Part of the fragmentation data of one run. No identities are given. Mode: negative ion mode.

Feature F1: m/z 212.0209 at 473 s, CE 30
'92.0493': 29
'136.0427': 22
'141.0004': 30
'146.0965': 46
'148.1122': 100
'156.0115': 21

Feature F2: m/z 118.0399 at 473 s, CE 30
'91.0289': 43
'100.9248': 21
'118.0384': 100

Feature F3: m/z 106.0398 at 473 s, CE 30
'79.6607': 3
'88.0882': 3
'103.5839': 3
'103.8284': 4
'106.0399': 100

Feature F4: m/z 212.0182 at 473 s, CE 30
'92.0493': 30
'134.0267': 7
'136.0427': 21
'141.0004': 26
'146.0965': 48
'148.1122': 100
'156.0115': 19

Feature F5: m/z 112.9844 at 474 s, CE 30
'90.9054': 100

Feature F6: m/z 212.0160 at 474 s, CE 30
'92.0494': 26
'134.0269': 6
'136.0427': 15
'141.0004': 27
'146.0965': 42
'148.1122': 100
'156.0115': 19

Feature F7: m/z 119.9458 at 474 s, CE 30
'79.0286': 100
'104.0416': 93

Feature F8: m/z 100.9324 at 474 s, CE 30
'99.9031': 1
'99.9246': 78
'100.9324': 100

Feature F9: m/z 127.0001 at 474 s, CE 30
'71.6728': 100
'102.1810': 91

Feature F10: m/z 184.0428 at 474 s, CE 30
'76.9687': 5
'94.9791': 3
'164.0165': 1
'166.0322': 13
'182.0268': 2
'184.0428': 100

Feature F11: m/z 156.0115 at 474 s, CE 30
'71.8882': 1
'78.9722': 2
'79.9797': 1
'88.0025': 2
'92.0494': 39
'129.0443': 2
'156.0116': 100

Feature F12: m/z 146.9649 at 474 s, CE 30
'81.0153': 97
'81.4391': 88
'91.7664': 95
'105.9196': 100

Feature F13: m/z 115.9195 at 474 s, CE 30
'89.0131': 38
'93.8820': 5
'99.9246': 22
'115.9195': 100

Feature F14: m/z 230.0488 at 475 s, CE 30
'127.1268': 63
'149.6685': 67
'184.0431': 69
'212.0117': 71
'220.7061': 100

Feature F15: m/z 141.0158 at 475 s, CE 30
'70.7037': 92
'73.5611': 84
'103.5537': 86
'132.1208': 100

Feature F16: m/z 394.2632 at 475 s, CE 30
'218.5063': 100
'288.4348': 75
'313.1119': 89
'347.7465': 79

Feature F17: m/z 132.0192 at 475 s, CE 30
'74.8910': 24
'77.0131': 100
'91.0287': 69
'125.1502': 30

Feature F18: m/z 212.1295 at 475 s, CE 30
'92.0492': 27
'136.0425': 20
'141.0004': 29
'146.0965': 48
'148.1122': 100
'156.0116': 22

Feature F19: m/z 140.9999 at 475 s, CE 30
'114.0091': 75
'119.3973': 81
'120.7543': 100

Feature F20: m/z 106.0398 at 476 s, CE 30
'72.9128': 2
'75.0583': 3
'76.0106': 2
'78.0874': 2
'80.9467': 2
'90.8822': 2
'95.8610': 2
'99.8706': 2
'100.0413': 2
'100.8792': 2
'106.0399': 100

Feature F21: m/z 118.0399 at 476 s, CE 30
'91.0289': 47
'100.9247': 19
'116.0786': 10
'118.0399': 100

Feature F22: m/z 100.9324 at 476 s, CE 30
'80.0454': 1
'100.9324': 100

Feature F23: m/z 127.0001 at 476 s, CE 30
'77.3548': 100
'95.3605': 94
'99.0824': 90
'101.6243': 96

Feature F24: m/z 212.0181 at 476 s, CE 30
'92.0494': 24
'136.0427': 23
'141.0005': 34
'146.0965': 47
'148.1122': 100
'156.0117': 21

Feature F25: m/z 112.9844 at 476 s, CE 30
'84.1151': 100
'92.9040': 96
'98.3472': 96

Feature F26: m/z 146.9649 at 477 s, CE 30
'82.2101': 100

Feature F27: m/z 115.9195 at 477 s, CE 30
'89.0133': 44
'99.9244': 11
'115.9195': 100

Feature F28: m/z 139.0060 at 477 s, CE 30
'88.6003': 5
'96.9588': 100
'118.0652': 5
'121.7474': 5
'139.0058': 33

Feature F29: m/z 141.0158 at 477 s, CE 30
'85.7738': 100
'111.4036': 86
'112.3526': 93
'117.1574': 88

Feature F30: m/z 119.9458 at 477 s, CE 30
'81.8208': 92
'92.3737': 82
'95.6147': 100

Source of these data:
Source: Homo sapiens
Acquired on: Thermo Q Exactive HF hybrid Orbitrap
Preparation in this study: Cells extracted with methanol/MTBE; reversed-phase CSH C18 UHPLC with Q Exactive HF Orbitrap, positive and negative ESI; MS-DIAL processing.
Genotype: wild type
Material: iPSC-derived cardiomyocytes
Method: reversed phase C18, negative mode
Treatment: fatty acid supplementation
Mass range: lowmz
Time: 12 days
Title: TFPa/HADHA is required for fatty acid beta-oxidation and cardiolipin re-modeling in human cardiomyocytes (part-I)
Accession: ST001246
